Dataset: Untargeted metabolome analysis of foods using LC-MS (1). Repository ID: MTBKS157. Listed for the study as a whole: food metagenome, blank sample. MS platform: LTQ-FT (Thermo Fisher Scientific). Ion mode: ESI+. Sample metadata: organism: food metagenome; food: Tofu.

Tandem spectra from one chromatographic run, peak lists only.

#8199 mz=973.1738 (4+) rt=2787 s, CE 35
911.2316	12
920.5300	5
922.9288	11
927.0704	38
927.8618	12
933.0226	5
944.1642	8
945.9229	7
948.9277	15
949.6694	7
950.9487	18
953.4271	28
955.6666	12
956.5429	5
957.7844	100
958.5852	17
1185.4189	14
1186.1482	10
1197.5535	8
1206.6687	39
1207.4202	25
1208.1201	6
1243.1212	6
1258.9253	5
1264.7849	13
1265.6108	7
1979.8226	9
1988.5653	10

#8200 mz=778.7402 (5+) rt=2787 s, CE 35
736.2695	2
753.9489	2
759.4744	6
760.7064	4
764.7648	2
766.2563	3
770.0425	3
898.4510	2
905.6061	2
931.2393	12
932.0735	2
937.1418	3
941.4825	3
942.3437	4
944.9988	8
946.0395	3
948.5383	14
949.1873	100
955.3606	6
955.9734	20
956.6390	9
1961.1033	4
1970.4978	2
1981.2908	2
1982.6340	15
1990.0089	8
1995.3632	13
1996.1985	2

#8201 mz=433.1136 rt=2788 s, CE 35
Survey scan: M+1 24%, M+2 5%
271.0844	100

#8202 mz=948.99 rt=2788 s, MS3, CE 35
873.2490	2
882.3439	4
886.6165	5
895.3633	5
897.6573	8
898.3467	5
899.9289	2
902.5021	35
903.4313	3
904.4627	3
909.8365	2
912.9691	4
918.0104	2
918.7929	3
919.7870	5
920.6452	3
921.4731	4
923.4818	3
924.2085	6
925.6805	22
926.3306	11
928.4755	27
929.4822	2
930.4168	5
932.9470	100
933.8416	6
937.1992	6
937.9272	9

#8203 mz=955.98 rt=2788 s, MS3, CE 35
806.1551	8
855.5938	4
868.6005	3
873.6107	3
874.7816	3
882.2396	5
885.0156	7
888.8663	12
893.6728	13
894.9295	6
897.3648	8
901.0413	5
904.8335	28
905.5977	8
909.4184	21
916.8951	12
922.2947	12
924.5803	7
925.7271	6
926.9079	19
930.7961	20
932.8278	31
933.5872	9
935.6794	69
940.1506	100
942.5273	3
944.3984	33
945.0918	10

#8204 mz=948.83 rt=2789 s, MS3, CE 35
872.4417	2
875.4338	2
881.9120	7
886.4847	6
891.0711	2
893.5678	3
895.3192	6
897.7933	10
900.5937	2
902.4036	46
909.5715	2
914.6148	2
916.1055	2
918.6170	3
919.2927	5
920.4343	3
921.8212	9
923.2930	3
924.3779	6
925.8530	23
928.2723	30
929.1876	2
930.1113	4
930.9638	3
932.7830	100
935.4128	4
937.2355	8
938.0024	3

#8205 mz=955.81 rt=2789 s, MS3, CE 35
608.4534	2
793.0537	2
811.9196	2
877.7404	6
878.7402	6
886.6360	5
888.8292	9
893.2388	7
898.9789	9
902.4657	16
905.0474	19
909.4350	45
913.6185	6
915.1797	5
922.3824	7
923.1014	2
924.5558	28
926.6229	17
928.2181	5
929.5168	5
931.2885	19
932.6552	3
935.1707	8
937.3432	7
939.9407	100
940.8766	6
941.8491	9
944.2150	10

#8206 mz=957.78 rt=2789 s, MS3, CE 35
834.4293	7
854.0701	8
865.3425	11
868.9234	7
882.0920	9
887.6196	7
900.1498	14
904.5950	33
906.6158	31
908.2584	10
911.3126	100
912.2327	16
915.6831	17
918.5585	7
920.9374	11
925.6004	8
926.9149	9
928.1672	33
929.0280	26
932.9420	33
934.7468	18
937.9650	7
938.8702	8
940.1243	19
941.9374	14
942.7441	12
946.0129	25
946.7883	8

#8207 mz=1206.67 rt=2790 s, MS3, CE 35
898.7428	4
965.5143	6
1065.8821	5
1080.6191	3
1104.8885	4
1108.9614	4
1114.0095	17
1117.0298	5
1123.2972	20
1128.0322	6
1130.9088	6
1135.1288	7
1139.8383	5
1144.2515	22
1144.9183	5
1151.5554	9
1155.7606	4
1160.8357	9
1163.2417	4
1170.3616	8
1173.3962	7
1175.6887	24
1176.3097	10
1179.4287	10
1185.3860	100
1186.5272	22
1188.3766	4
1191.9171	19

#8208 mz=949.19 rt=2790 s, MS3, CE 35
876.6198	2
882.3930	3
886.5227	12
895.3911	9
897.6848	10
898.4583	14
902.2374	20
902.9550	19
905.4069	3
909.7165	3
910.4050	3
914.2186	4
915.7245	4
918.7213	5
920.5995	3
921.6420	3
922.4039	2
923.3907	3
925.6971	24
926.4764	5
927.9031	10
928.6096	30
929.3244	6
930.1155	5
930.8749	6
932.9600	100
935.7220	5
937.4820	9

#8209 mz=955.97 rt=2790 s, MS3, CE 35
687.0457	3
855.0445	3
888.0789	5
889.3543	5
893.6790	7
894.4249	5
895.9428	4
899.1067	3
903.3006	4
903.9829	6
904.8951	4
906.3464	4
909.3322	45
910.1296	18
912.0915	4
914.5765	4
916.5860	6
921.5618	3
926.8959	13
928.0404	6
928.9642	3
930.4555	10
931.3451	8
932.8533	19
935.5313	4
937.5923	21
940.0219	100
940.7971	12

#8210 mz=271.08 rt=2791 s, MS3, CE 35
130.9177	2
132.9549	2
142.9150	1
145.0380	16
148.9839	29
152.9230	90
157.0498	4
158.9946	17
164.9476	5
169.0484	2
172.8482	1
180.7645	1
183.1043	1
187.0641	13
190.8342	1
197.1177	6
200.8977	2
203.2150	2
215.0829	100
225.1170	9
227.0222	3
229.1328	2
242.3982	2
243.1430	89
253.1735	43

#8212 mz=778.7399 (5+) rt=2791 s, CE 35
759.5674	7
760.8792	4
764.3061	2
766.3453	2
767.0944	1
898.6413	2
904.8873	2
905.6530	3
920.4286	2
923.8898	1
926.7195	2
931.3602	13
933.6817	1
937.1440	5
941.7897	2
944.5750	4
945.6176	7
949.0124	100
950.0773	2
951.0193	1
951.6474	1
955.7963	20
956.4449	9
1960.8289	3
1990.6497	3
1992.8409	6
1994.9786	7
1998.7551	1

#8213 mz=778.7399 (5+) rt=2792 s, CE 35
736.3795	3
753.2877	2
756.4517	2
759.3971	5
760.6458	4
764.4715	4
766.5507	2
769.9087	2
902.0229	2
904.5536	2
906.5557	2
920.4863	2
923.9879	2
926.9519	3
931.0950	12
932.6936	2
936.7722	5
939.8687	2
941.2645	3
941.9265	3
944.4859	6
945.5314	8
948.7905	100
955.8645	25
1964.0085	2
1976.1472	5
1981.8512	2
1997.8151	3

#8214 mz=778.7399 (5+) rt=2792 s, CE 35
736.4650	3
759.1345	5
760.0081	6
760.7556	6
763.9731	3
766.3571	6
770.0222	5
898.6136	3
902.2244	3
905.3621	5
920.5134	3
927.4080	3
930.9114	5
931.6228	13
933.2142	3
934.2381	4
936.5579	2
937.3599	4
942.0893	3
944.5806	9
945.6265	13
948.7759	100
949.4519	76
955.8049	28
956.5181	18
1922.8036	3
1968.8624	9
1972.0912	7

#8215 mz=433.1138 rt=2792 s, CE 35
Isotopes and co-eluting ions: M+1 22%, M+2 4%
271.0847	100

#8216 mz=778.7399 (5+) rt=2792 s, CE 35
736.5201	2
742.2248	1
753.9045	2
759.5585	6
760.6922	2
766.2603	3
770.1198	3
898.4449	2
904.5962	1
905.5441	3
906.3726	2
931.1721	11
931.8444	4
932.7582	1
933.5536	1
936.7092	2
937.3667	4
941.3914	3
942.1761	3
944.5373	6
945.5774	7
948.3623	3
949.1426	100
956.1457	31
1950.2761	3
1974.4464	2
1988.0194	1
1992.8899	2

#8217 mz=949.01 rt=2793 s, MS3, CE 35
869.5684	3
872.3435	3
873.9724	3
882.2200	5
883.7419	3
885.0189	4
886.1391	13
886.8511	9
895.8503	4
898.0447	24
901.9572	7
902.6329	38
905.2183	3
910.0560	4
911.0106	3
919.5565	7
920.7782	11
923.8329	5
924.8185	5
925.9295	25
926.9241	4
927.8071	5
928.6768	47
930.4976	10
932.9373	100
934.0071	4
935.0074	5
937.4772	18

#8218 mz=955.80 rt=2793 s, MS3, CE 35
518.2244	4
630.1039	6
779.1310	5
872.8383	4
881.8410	8
882.8921	8
893.3924	22
898.1596	15
901.4733	10
902.2231	3
904.6506	5
909.2220	54
909.8242	26
915.0727	4
921.9158	13
924.1310	3
927.3030	17
930.7790	17
931.5089	4
932.4602	8
933.0746	5
935.0214	19
935.6467	9
937.2481	22
940.0542	100
941.0480	10
944.2523	39
944.9520	5

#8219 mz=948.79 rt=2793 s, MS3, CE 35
749.0748	3
807.5228	3
849.5421	2
869.1850	3
873.5712	3
881.7123	9
883.4999	3
886.3408	11
895.2101	7
897.8422	9
900.3235	3
902.2787	33
904.7641	2
905.7551	3
912.0848	3
914.9655	3
916.2885	2
918.4598	3
920.3121	4
924.0038	3
925.0302	3
925.8132	22
927.2952	4
928.4171	20
929.9999	5
931.2129	2
932.8064	100
937.5872	6

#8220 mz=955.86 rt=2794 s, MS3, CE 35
315.7511	3
775.6584	2
876.3456	5
878.7650	1
885.1221	4
889.0666	9
892.8113	10
893.7761	9
902.4124	4
905.0418	15
909.5151	44
918.6400	4
920.2983	9
922.2923	4
926.3723	6
927.4860	2
928.4041	5
931.2762	4
932.8291	15
935.3405	13
935.9509	2
937.1033	5
938.5009	7
939.8815	100
944.6323	9

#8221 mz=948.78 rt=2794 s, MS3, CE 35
872.7612	3
873.6588	2
882.1682	3
886.2888	12
888.0322	3
897.8690	12
902.0880	27
902.7087	13
905.0556	3
907.5494	5
910.0470	5
910.9276	4
912.5628	3
916.3969	3
918.8976	3
921.4138	3
922.2244	4
923.4149	4
924.0405	7
925.7847	8
928.0349	6
928.7245	16
930.0703	15
931.5354	5
932.9485	100
934.8569	6
936.9824	7
937.6519	4

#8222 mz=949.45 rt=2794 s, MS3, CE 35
874.5474	3
881.9240	3
885.9919	7
886.7591	8
895.7498	4
898.0112	12
902.4967	34
903.2761	8
904.9949	5
907.3951	3
909.4438	3
910.3413	3
914.5897	6
917.3538	4
919.1000	4
921.1181	5
921.8848	4
923.6191	4
924.5601	5
926.1293	23
928.3966	13
929.2395	7
930.4478	8
932.9904	100
933.6318	20
936.2010	3
937.7966	7
940.0723	4

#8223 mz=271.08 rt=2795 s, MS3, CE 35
110.8575	1
133.0664	2
145.0382	14
146.8458	1
148.9235	25
152.9093	66
159.0342	9
160.8100	2
165.1258	2
169.0353	4
181.3039	1
187.0131	10
197.1845	7
201.1110	2
215.1577	100
225.1115	15
226.1777	3
227.1452	5
243.1785	75
253.1650	40

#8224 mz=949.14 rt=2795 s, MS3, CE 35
880.0095	4
880.8786	4
882.0476	11
885.3199	4
886.2549	20
893.7013	4
895.4571	5
897.8776	11
902.3035	45
903.0433	24
909.7952	7
913.4440	3
914.3790	8
915.3391	5
921.2780	8
922.3579	7
923.4031	6
924.9283	9
925.9421	24
926.7180	6
928.2900	30
929.1580	17
930.1788	5
930.9990	10
932.9739	100
933.8449	19
937.1880	19
938.1032	3

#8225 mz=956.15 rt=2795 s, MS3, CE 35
854.8986	4
872.2733	5
881.8037	3
884.4577	4
893.1822	3
893.8970	3
896.7408	4
905.1198	11
905.8594	3
909.3032	23
910.2952	12
915.3622	6
916.9096	6
919.2051	5
921.2801	2
923.1735	4
924.0605	4
926.4111	8
930.7575	6
931.7910	11
932.6082	5
933.6711	15
935.3122	39
936.8116	17
937.8801	12
940.1106	100
944.0589	3
944.8685	4

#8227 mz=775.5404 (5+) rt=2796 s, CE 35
756.2465	12
760.7371	22
761.4866	13
860.1111	29
867.1865	76
894.2547	14
901.2124	44
901.8538	45
902.6537	29
912.2752	10
916.6328	19
927.1852	57
932.8890	70
936.9686	79
940.8328	18
944.9400	100
945.8299	10
951.1216	16
951.9702	29
1106.8314	10
1117.6677	12
1122.5391	36
1941.4069	13
1943.0907	11
1969.3611	11
1970.1785	20
1976.7601	10
1996.7693	13

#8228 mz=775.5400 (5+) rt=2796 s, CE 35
756.5150	11
761.0759	29
763.4915	10
821.3157	10
838.2232	9
839.0858	14
859.9485	33
860.6196	15
867.0579	74
894.2372	14
901.2493	67
901.9041	41
902.6671	25
917.3956	11
927.2640	61
932.9756	83
936.9095	67
937.5894	18
944.0674	10
945.0665	100
950.8455	22
951.6367	17
952.2590	23
1107.0433	11
1117.7468	13
1122.7637	38
1984.7473	14
1992.3456	13

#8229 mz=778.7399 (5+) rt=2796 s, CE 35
736.2441	2
745.0622	2
758.9178	5
759.5731	3
760.6774	4
762.8654	3
766.4631	4
769.9158	2
898.5879	3
902.1655	2
904.6635	4
905.4538	3
906.4090	2
920.5645	3
931.1708	13
932.6829	2
936.9561	4
941.1433	4
941.9778	3
944.3015	6
945.3418	5
948.7947	100
951.3924	2
955.1533	3
955.8084	27
1952.9070	4
1990.6541	3
1992.7477	2

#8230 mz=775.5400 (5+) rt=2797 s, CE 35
755.9344	13
757.1177	10
760.6695	15
761.5099	10
762.9221	16
839.1085	10
842.2872	10
860.0128	23
867.0036	67
894.2669	13
901.2766	70
902.3187	31
916.3703	16
920.3513	8
926.5022	10
927.1465	47
932.7513	62
936.8157	67
940.4482	10
944.8957	100
951.0108	17
951.9323	20
1084.9094	9
1118.0079	9
1122.8540	21
1956.4031	19
1966.6949	9
1978.6862	9
